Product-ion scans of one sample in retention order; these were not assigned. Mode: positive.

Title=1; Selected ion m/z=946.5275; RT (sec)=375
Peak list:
229.1535 / 66
263.1387 / 100
315.1703 / 52
412.2219 / 62
428.2542 / 47
456.2480 / 29
462.2384 / 84
525.3059 / 51
541.3408 / 43
569.3348 / 83
570.3369 / 30
577.3001 / 80
578.3061 / 40
684.3921 / 30
716.4026 / 91
717.4017 / 41
831.4634 / 56
832.4673 / 28
$$$$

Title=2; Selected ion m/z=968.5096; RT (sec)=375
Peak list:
144.1075 / 4
185.0767 / 4
201.1160 / 4
290.1667 / 4
317.2595 / 4
335.2453 / 4
395.2612 / 4
491.1100 / 4
549.2932 / 4
595.2958 / 4
599.2143 / 4
703.2513 / 4
871.4792 / 4
924.5178 / 7
968.5093 / 100
$$$$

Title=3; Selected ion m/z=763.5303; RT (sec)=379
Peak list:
86.0965 / 4
106.0389 / 2
213.0871 / 3
249.1593 / 2
308.0928 / 2
391.2423 / 22
392.2501 / 7
393.2595 / 100
394.2630 / 31
395.2700 / 3
440.2782 / 2
$$$$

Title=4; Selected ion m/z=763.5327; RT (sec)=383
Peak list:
143.1222 / 5
187.1530 / 5
191.1351 / 5
222.1431 / 4
277.2145 / 4
291.0121 / 5
337.2733 / 5
341.2433 / 4
391.1665 / 5
391.2496 / 71
392.2502 / 25
393.2609 / 100
394.2635 / 18
395.2920 / 5
445.2452 / 5
468.2960 / 4
556.0940 / 4
617.3655 / 4
$$$$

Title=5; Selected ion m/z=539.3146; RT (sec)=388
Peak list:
104.1080 / 46
146.9810 / 5
337.2746 / 7
483.2479 / 100
484.2571 / 5
502.3297 / 3
$$$$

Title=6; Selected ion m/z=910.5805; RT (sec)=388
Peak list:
104.1085 / 19
184.0734 / 4
483.2487 / 22
484.2502 / 2
520.3467 / 7
542.2487 / 3
542.3224 / 100
543.3296 / 23
544.3251 / 6
$$$$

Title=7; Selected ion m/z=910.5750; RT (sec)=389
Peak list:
79.0581 / 3
104.1076 / 25
105.1081 / 4
130.0525 / 3
177.1271 / 3
244.1232 / 5
263.1649 / 3
278.1218 / 3
313.2361 / 3
325.2397 / 3
422.1948 / 3
425.2019 / 4
483.2488 / 23
484.2519 / 11
542.2301 / 4
542.3218 / 100
543.3276 / 21
544.3343 / 2
$$$$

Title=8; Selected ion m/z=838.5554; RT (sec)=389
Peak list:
104.1071 / 63
105.1090 / 3
139.1126 / 4
184.0737 / 5
201.1590 / 4
247.1033 / 3
249.1140 / 3
301.1208 / 3
367.2372 / 4
423.1585 / 3
461.2644 / 3
483.2469 / 34
484.2542 / 8
486.2559 / 3
520.3432 / 7
521.3568 / 3
542.3216 / 100
543.3250 / 21
$$$$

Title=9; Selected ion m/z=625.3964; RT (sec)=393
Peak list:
151.0748 / 19
152.0760 / 5
165.0913 / 8
175.0741 / 9
204.9704 / 3
217.0844 / 5
291.0829 / 3
309.9536 / 2
351.9556 / 4
393.9697 / 4
455.9860 / 4
475.9911 / 4
477.9817 / 6
540.0038 / 12
541.0106 / 4
558.0226 / 5
622.0295 / 100
623.0341 / 30
$$$$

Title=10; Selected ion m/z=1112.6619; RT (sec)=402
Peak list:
104.1067 / 7
184.0749 / 4
478.3358 / 2
496.3392 / 100
497.3413 / 29
498.3377 / 3
518.3264 / 19
519.3261 / 5
520.3246 / 3
$$$$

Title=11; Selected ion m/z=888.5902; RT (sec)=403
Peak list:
104.1079 / 19
155.0924 / 3
261.1951 / 2
459.2454 / 25
460.2496 / 6
461.2552 / 2
497.3356 / 2
518.3213 / 100
519.3250 / 27
520.3256 / 3
$$$$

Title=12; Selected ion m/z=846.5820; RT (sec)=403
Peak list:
104.1067 / 33
161.0747 / 4
184.0737 / 4
213.1168 / 3
293.2133 / 6
302.0671 / 3
313.1978 / 3
459.2452 / 36
460.2486 / 9
468.2487 / 3
518.2352 / 4
518.3200 / 100
519.3267 / 44
520.3456 / 5
843.5668 / 5
$$$$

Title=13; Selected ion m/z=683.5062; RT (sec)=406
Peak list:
160.0415 / 1
162.1004 / 1
162.1342 / 1
173.0705 / 1
177.0598 / 1
179.1397 / 1
190.0616 / 1
191.1095 / 1
199.1167 / 1
245.1998 / 1
279.2266 / 2
314.1922 / 1
393.2615 / 2
475.2378 / 1
486.3925 / 1
552.3473 / 1
622.0184 / 1
683.5047 / 100
$$$$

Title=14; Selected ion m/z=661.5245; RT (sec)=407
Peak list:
95.0876 / 5
109.1010 / 7
131.0925 / 6
147.1146 / 4
155.1066 / 4
165.1255 / 5
173.1258 / 4
179.1433 / 8
195.1390 / 4
243.2078 / 11
261.2172 / 16
262.2170 / 6
279.2301 / 100
280.2324 / 13
297.2426 / 25
298.2458 / 6
311.2599 / 7
329.2691 / 12
$$$$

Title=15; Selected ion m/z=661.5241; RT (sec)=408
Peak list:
109.1000 / 8
121.1039 / 4
123.1196 / 6
161.1351 / 3
165.1687 / 3
179.1392 / 4
181.1192 / 4
191.1432 / 4
261.2240 / 11
279.2312 / 100
280.2359 / 19
297.2423 / 26
329.2670 / 4
330.2668 / 3
393.2647 / 3
465.3659 / 6
483.3775 / 5
485.3649 / 5
$$$$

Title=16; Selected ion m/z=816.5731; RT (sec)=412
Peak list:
104.1070 / 54
131.0698 / 4
146.9787 / 7
167.0346 / 4
313.1566 / 4
411.6794 / 4
450.2675 / 4
485.2012 / 5
485.2600 / 40
486.2691 / 11
487.2768 / 4
518.3345 / 7
544.2893 / 9
544.3412 / 100
545.3387 / 19
546.3378 / 6
563.1708 / 4
631.3863 / 4
$$$$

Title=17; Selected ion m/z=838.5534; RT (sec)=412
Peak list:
104.1054 / 33
111.0439 / 3
149.0623 / 3
243.1684 / 2
291.2899 / 3
333.2340 / 2
342.2353 / 3
365.3246 / 3
394.2639 / 3
485.2628 / 31
486.2702 / 6
489.2294 / 3
542.2293 / 3
544.3364 / 100
545.3383 / 27
546.3461 / 5
563.1870 / 3
662.4924 / 3
$$$$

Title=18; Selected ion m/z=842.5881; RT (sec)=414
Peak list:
86.1010 / 2
103.0823 / 2
104.1072 / 40
125.0945 / 2
244.1259 / 2
286.7683 / 3
294.2177 / 2
351.1481 / 2
374.2800 / 2
458.3173 / 2
471.3433 / 2
485.2639 / 34
486.2645 / 13
542.3199 / 2
544.3384 / 100
545.2917 / 4
545.3392 / 31
546.3472 / 3
$$$$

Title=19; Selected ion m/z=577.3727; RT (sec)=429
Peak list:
137.0591 / 100
138.0631 / 11
145.0970 / 7
149.1319 / 7
151.0736 / 11
161.0612 / 26
163.0737 / 15
175.0715 / 10
177.0914 / 64
178.0949 / 7
191.1054 / 33
192.1116 / 7
202.0648 / 6
203.0699 / 20
233.0793 / 14
259.0589 / 7
277.0710 / 15
279.0938 / 8
$$$$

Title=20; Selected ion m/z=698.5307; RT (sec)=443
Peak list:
306.2750 / 3
346.2004 / 2
346.2704 / 100
347.1641 / 2
347.2179 / 9
347.2743 / 23
348.2196 / 3
348.2753 / 4
349.2309 / 2
375.2539 / 23
376.2516 / 4
$$$$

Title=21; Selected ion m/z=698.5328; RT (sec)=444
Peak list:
104.1041 / 5
144.0805 / 3
205.1964 / 3
239.2314 / 3
257.1956 / 3
277.2163 / 5
307.1186 / 3
338.1558 / 3
344.2033 / 2
346.2712 / 100
347.2237 / 35
347.2759 / 33
348.2795 / 4
349.2329 / 5
375.2481 / 31
376.2618 / 5
648.3473 / 3
656.3699 / 3
$$$$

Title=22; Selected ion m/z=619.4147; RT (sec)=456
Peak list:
105.0724 / 14
121.0978 / 15
123.1160 / 15
135.0795 / 13
165.0910 / 23
189.1246 / 13
203.1806 / 13
349.9650 / 18
393.9687 / 37
413.9710 / 38
415.9741 / 20
455.9886 / 40
457.9895 / 13
475.9978 / 34
477.9920 / 44
540.0097 / 100
558.0208 / 38
602.0403 / 12
$$$$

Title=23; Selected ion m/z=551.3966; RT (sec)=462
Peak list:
109.1037 / 12
123.1165 / 8
130.9982 / 15
149.0091 / 33
177.0570 / 8
184.0748 / 11
197.1174 / 38
206.1289 / 9
243.1433 / 53
263.2401 / 14
319.1901 / 10
337.2045 / 67
337.2714 / 11
338.2076 / 9
374.2597 / 100
374.7596 / 40
375.2621 / 25
393.2292 / 33
$$$$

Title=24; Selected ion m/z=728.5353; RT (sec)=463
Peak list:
374.2573 / 23
374.7593 / 11
375.2606 / 3
377.2651 / 100
378.2679 / 12
$$$$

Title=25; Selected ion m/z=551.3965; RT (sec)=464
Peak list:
95.0843 / 10
123.1132 / 5
131.0007 / 8
147.1151 / 4
149.0125 / 15
197.1194 / 24
206.1263 / 15
243.1424 / 49
263.2342 / 16
319.1942 / 15
320.1953 / 10
337.2027 / 56
337.2722 / 7
338.2064 / 4
374.2556 / 100
374.7589 / 45
375.2616 / 10
393.2335 / 12
$$$$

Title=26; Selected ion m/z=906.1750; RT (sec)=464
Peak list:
374.2576 / 100
374.7592 / 40
375.2602 / 17
375.7652 / 3
376.2507 / 3
551.3964 / 46
551.8977 / 34
552.3995 / 14
552.9048 / 4
$$$$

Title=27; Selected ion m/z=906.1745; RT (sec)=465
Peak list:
104.0550 / 3
235.1351 / 3
337.0241 / 4
374.2592 / 100
374.6671 / 3
374.7594 / 36
375.2663 / 6
375.7535 / 6
378.2666 / 4
393.2891 / 3
394.7841 / 4
467.1574 / 3
548.3915 / 3
551.3981 / 27
551.9032 / 19
552.3925 / 8
552.9171 / 4
553.1570 / 3
$$$$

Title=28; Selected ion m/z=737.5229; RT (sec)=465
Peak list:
135.1167 / 6
245.2295 / 10
247.2475 / 6
263.2330 / 19
335.1771 / 11
336.1778 / 6
337.2755 / 16
355.2819 / 11
377.2667 / 62
378.2698 / 100
379.2732 / 71
380.2748 / 51
382.2462 / 7
383.2448 / 12
407.1515 / 6
409.2029 / 21
410.2087 / 10
476.3631 / 5
$$$$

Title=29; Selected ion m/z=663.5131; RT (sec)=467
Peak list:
191.1746 / 3
221.0675 / 4
239.1428 / 3
309.2398 / 34
310.2319 / 6
311.0757 / 3
327.2712 / 4
377.2645 / 100
378.2654 / 21
393.1680 / 3
425.1244 / 3
451.2791 / 3
622.0254 / 4
661.3873 / 6
661.4650 / 3
$$$$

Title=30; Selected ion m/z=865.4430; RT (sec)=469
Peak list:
165.0897 / 27
337.2085 / 11
374.2573 / 17
377.2644 / 88
378.2682 / 17
393.2314 / 27
435.1155 / 11
455.1422 / 29
463.1464 / 48
464.1523 / 20
493.1561 / 100
494.1572 / 44
495.1587 / 11
507.2238 / 15
509.2815 / 33
511.1659 / 36
512.1617 / 17
514.1810 / 12
$$$$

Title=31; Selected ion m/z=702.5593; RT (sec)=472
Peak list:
95.0843 / 4
133.0982 / 3
149.1360 / 3
165.0876 / 4
184.0713 / 6
258.1854 / 4
263.2440 / 3
287.1835 / 3
313.1161 / 3
348.2220 / 4
348.2864 / 100
349.2348 / 4
349.2864 / 24
377.2674 / 46
378.2687 / 13
407.2979 / 6
577.3516 / 4
661.4136 / 3
$$$$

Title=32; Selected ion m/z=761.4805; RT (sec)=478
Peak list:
116.0697 / 4
178.0569 / 2
184.0732 / 13
185.0680 / 2
191.1399 / 2
209.1306 / 2
239.1659 / 2
263.1411 / 6
317.1783 / 2
331.2214 / 2
364.2883 / 2
404.2761 / 2
460.3466 / 2
602.4493 / 2
620.4240 / 2
664.4389 / 4
717.4572 / 4
761.4814 / 100
$$$$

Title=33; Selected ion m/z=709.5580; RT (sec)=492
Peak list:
86.0978 / 4
133.0856 / 6
135.1157 / 6
155.0989 / 4
213.1093 / 3
292.2324 / 4
305.2336 / 3
313.8720 / 3
326.0644 / 3
349.2709 / 8
350.2660 / 5
353.2104 / 4
353.2646 / 100
354.2694 / 25
355.2673 / 3
379.2794 / 89
380.2876 / 21
381.2839 / 4
$$$$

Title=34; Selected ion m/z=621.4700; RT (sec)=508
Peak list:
289.9420 / 14
331.9616 / 10
333.9496 / 10
337.2353 / 51
338.2417 / 12
351.9707 / 14
353.9654 / 11
393.9685 / 20
413.9769 / 10
415.9702 / 20
455.9785 / 29
457.9830 / 11
475.9983 / 27
477.9865 / 39
540.0084 / 100
541.0156 / 23
558.0203 / 40
621.4634 / 61
$$$$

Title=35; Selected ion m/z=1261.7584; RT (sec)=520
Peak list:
147.1028 / 5
204.0834 / 21
205.0930 / 6
366.1385 / 100
367.1422 / 15
528.2211 / 6
572.5223 / 5
633.3061 / 5
1056.6147 / 6
1092.8779 / 5
1259.2301 / 5
$$$$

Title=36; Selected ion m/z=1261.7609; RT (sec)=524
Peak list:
86.0562 / 6
186.0785 / 10
204.0855 / 19
223.1266 / 3
366.1389 / 100
367.1440 / 21
372.3155 / 4
449.3462 / 3
572.5080 / 4
$$$$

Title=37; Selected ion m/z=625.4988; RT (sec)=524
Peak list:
135.1187 / 5
177.0530 / 3
247.9319 / 3
247.9862 / 3
261.2186 / 3
279.2292 / 6
331.9591 / 4
349.1168 / 3
393.9291 / 3
393.9663 / 3
413.9389 / 3
415.9705 / 3
477.9820 / 4
540.0135 / 12
541.0127 / 9
622.0309 / 100
623.0340 / 30
623.3863 / 3
$$$$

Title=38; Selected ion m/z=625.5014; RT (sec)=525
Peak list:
123.1175 / 4
125.9890 / 3
262.2273 / 3
279.2300 / 9
297.2448 / 3
413.9706 / 5
455.9804 / 3
475.9893 / 5
477.9708 / 2
478.0015 / 4
478.9979 / 3
540.0041 / 14
541.0096 / 4
558.0159 / 6
621.9209 / 5
622.0283 / 100
623.0335 / 36
623.3968 / 3
$$$$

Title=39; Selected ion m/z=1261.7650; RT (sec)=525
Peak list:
186.0751 / 3
187.0678 / 3
204.0874 / 24
206.0904 / 3
366.1400 / 100
367.1389 / 21
368.1524 / 3
528.1893 / 4
664.1507 / 3
$$$$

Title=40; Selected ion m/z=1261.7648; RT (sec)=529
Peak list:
186.0781 / 5
204.0859 / 11
366.1392 / 100
367.1433 / 19
$$$$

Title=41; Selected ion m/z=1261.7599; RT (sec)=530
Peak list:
138.0540 / 2
186.0738 / 6
204.0862 / 19
366.1389 / 100
367.1423 / 18
368.1399 / 3
572.5200 / 3
$$$$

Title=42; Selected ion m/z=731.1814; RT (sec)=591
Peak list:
117.0914 / 4
131.0702 / 4
165.0926 / 4
175.1318 / 11
184.0705 / 5
233.1710 / 11
235.1801 / 4
282.2807 / 10
300.2738 / 5
317.1953 / 4
396.2702 / 4
536.5112 / 7
554.2820 / 5
554.5115 / 64
555.5228 / 7
561.3754 / 5
572.4681 / 12
572.5234 / 100
$$$$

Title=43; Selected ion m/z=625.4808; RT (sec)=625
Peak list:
243.0137 / 5
243.9413 / 6
245.9277 / 10
311.9477 / 5
331.9600 / 8
332.2307 / 5
354.9373 / 6
393.9668 / 10
457.9809 / 13
477.9936 / 7
540.0070 / 19
541.0117 / 6
542.0151 / 5
558.0110 / 17
622.0254 / 100
622.9547 / 7
623.0279 / 37
623.4213 / 8
$$$$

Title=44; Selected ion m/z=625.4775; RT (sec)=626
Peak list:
177.1242 / 6
181.1210 / 5
189.1231 / 5
223.0322 / 5
228.9693 / 4
267.9399 / 6
351.9443 / 5
351.9692 / 7
353.9571 / 7
393.9655 / 6
411.9825 / 5
455.9852 / 5
477.9901 / 9
540.0109 / 18
558.0154 / 6
559.0224 / 5
622.0273 / 100
623.0298 / 43
$$$$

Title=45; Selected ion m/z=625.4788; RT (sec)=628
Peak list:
121.1009 / 4
248.9871 / 4
287.1624 / 3
288.9486 / 4
331.9542 / 5
336.9517 / 3
353.9619 / 5
393.9563 / 7
394.8914 / 3
395.9692 / 3
455.9885 / 6
477.9784 / 4
540.0078 / 11
557.9932 / 5
558.0399 / 5
622.0312 / 100
623.0272 / 29
623.4667 / 4
$$$$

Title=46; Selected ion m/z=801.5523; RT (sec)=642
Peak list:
81.0373 / 4
99.0768 / 4
117.0906 / 7
118.0929 / 4
140.0655 / 4
258.1898 / 4
265.1252 / 5
290.9745 / 5
337.2433 / 5
339.3009 / 5
389.2526 / 5
465.3038 / 5
505.3286 / 5
521.3089 / 27
522.2982 / 8
740.5703 / 5
741.5479 / 5
801.5510 / 100
$$$$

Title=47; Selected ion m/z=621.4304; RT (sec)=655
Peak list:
142.9368 / 100
175.1192 / 45
331.2187 / 48
359.2158 / 38
389.2519 / 48
406.9935 / 41
424.1767 / 40
447.2914 / 63
618.4618 / 40
619.4589 / 54
$$$$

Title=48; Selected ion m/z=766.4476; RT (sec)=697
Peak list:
101.0718 / 16
175.1390 / 9
244.1649 / 13
379.2342 / 9
389.2611 / 11
409.7756 / 20
447.2923 / 18
468.3163 / 10
572.5530 / 9
621.4165 / 10
622.4280 / 11
639.4911 / 100
640.5001 / 40
641.5138 / 11
738.5095 / 9
764.1993 / 32
764.5361 / 40
764.8734 / 24
$$$$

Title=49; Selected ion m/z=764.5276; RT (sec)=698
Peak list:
99.0801 / 14
157.1205 / 11
175.1322 / 19
186.1256 / 39
215.1473 / 13
233.1702 / 10
244.1724 / 10
247.8266 / 14
380.2429 / 18
409.2642 / 21
438.2902 / 10
438.7956 / 11
447.2958 / 15
467.3059 / 13
639.4980 / 100
640.4975 / 40
737.5004 / 14
764.5249 / 47
$$$$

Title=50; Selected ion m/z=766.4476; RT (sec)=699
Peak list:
101.0729 / 14
117.0927 / 4
200.1239 / 4
389.2494 / 13
447.3097 / 5
448.2919 / 6
496.3269 / 5
505.3289 / 10
563.3788 / 9
621.4236 / 6
622.4197 / 6
639.4947 / 100
640.5028 / 31
641.5056 / 8
679.4882 / 5
764.2040 / 16
764.5216 / 8
764.8538 / 12
$$$$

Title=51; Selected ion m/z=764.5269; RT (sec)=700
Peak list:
101.0701 / 27
115.0738 / 9
117.0909 / 13
186.1221 / 8
215.1423 / 13
233.1741 / 9
244.1732 / 12
247.8264 / 11
273.1861 / 12
305.8759 / 8
389.2541 / 9
438.2907 / 13
447.2934 / 14
496.3293 / 11
639.4975 / 100
640.5002 / 45
641.5021 / 11
764.5280 / 18
$$$$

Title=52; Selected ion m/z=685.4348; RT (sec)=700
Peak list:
295.2248 / 3
685.4352 / 100
$$$$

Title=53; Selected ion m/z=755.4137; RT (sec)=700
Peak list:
117.0938 / 10
175.1296 / 11
206.9034 / 4
303.2297 / 9
303.8647 / 5
337.2689 / 12
359.2457 / 5
408.7501 / 5
447.2142 / 5
447.2939 / 5
505.3381 / 7
575.3977 / 5
639.4940 / 100
639.6536 / 4
640.5005 / 28
641.5091 / 8
737.5138 / 5
738.5012 / 5
$$$$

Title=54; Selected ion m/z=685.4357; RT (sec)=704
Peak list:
685.2800 / 2
685.4366 / 100
$$$$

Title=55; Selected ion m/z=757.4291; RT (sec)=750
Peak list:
216.9307 / 5
339.2857 / 7
563.3533 / 5
569.0812 / 7
641.5127 / 100
641.6229 / 6
642.5228 / 37
643.5267 / 16
755.5823 / 5
$$$$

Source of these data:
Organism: Mus musculus
Instrument: maXis
Study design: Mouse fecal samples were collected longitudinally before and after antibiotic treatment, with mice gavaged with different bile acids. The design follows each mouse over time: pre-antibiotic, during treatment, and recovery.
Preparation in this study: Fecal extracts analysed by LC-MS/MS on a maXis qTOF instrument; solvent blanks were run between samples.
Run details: material: feces; method: maXis qTOF, LC-MS/MS; time: 48 hours; treatment: antibiotics (ampicillin, vancomycin, neomycin, metronidazole) and bile acid gavage
Project: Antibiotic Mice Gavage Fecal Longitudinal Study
